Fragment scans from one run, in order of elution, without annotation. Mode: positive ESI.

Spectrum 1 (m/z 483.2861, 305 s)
- below 5%: 308.197
- 5-25%: 183.149 211.144 216.142 316.186 417.740 474.282 474.781 483.288
- above 25% of base peak: 215.139

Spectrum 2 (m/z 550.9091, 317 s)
- 5-25%: 217.133 233.127 245.128 261.123 326.207 376.186 474.279
- above 25% of base peak: 229.154 383.228 473.276

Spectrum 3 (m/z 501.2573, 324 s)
- below 5%: 133.060 136.074 261.123 501.259
- 5-25%: 116.069 213.087 231.116 337.222 365.218
- above 25% of base peak: 230.113

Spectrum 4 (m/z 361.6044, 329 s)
- 5-25%: 120.080 170.081 183.149 245.129 337.222 355.936 358.260
- above 25% of base peak: 116.069 129.101 229.155

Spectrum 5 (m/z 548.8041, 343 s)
- 5-25%: 183.149 211.144 213.087 235.143 263.139 326.206 337.223 365.217
- above 25% of base peak: 230.113 231.097

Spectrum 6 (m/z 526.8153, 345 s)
- 5-25%: 213.123 215.139 425.211 441.762 474.747 524.278
- above 25% of base peak: 116.069 170.080 229.154 526.815

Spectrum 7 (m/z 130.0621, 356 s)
- below 5%: 102.031 104.080 116.056
- 5-25%: 95.048 105.044 128.049
- above 25% of base peak: 103.052 130.063

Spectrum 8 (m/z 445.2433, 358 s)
- 5-25%: 155.080 286.176
- above 25% of base peak: 136.074 217.133 229.154 235.144 245.128 263.138 383.228 399.202

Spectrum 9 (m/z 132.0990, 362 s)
- below 5%: 98.058 104.055 106.044 114.947 128.049
- 5-25%: 95.047 102.044 105.043
- above 25% of base peak: 103.053 130.064

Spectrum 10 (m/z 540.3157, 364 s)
- 5-25%: 195.113 244.129
- above 25% of base peak: 116.069 120.079 128.068 129.101 142.085 170.083 229.154 342.180

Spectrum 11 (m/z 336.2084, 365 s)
- 5-25%: 126.054 167.118 183.131 195.112 199.144 217.133 296.197
- above 25% of base peak: 120.079 132.100 171.149

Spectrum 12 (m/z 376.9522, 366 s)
- 5-25%: 129.101 170.081 174.127 229.155 259.144 263.139 370.949 371.281
- above 25% of base peak: 116.069 376.953

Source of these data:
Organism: Xenorhabdus
Instrument: impact
Preparation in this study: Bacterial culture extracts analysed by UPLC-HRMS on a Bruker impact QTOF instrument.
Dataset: Xenorhabdus Photorhabdus GoetheUni
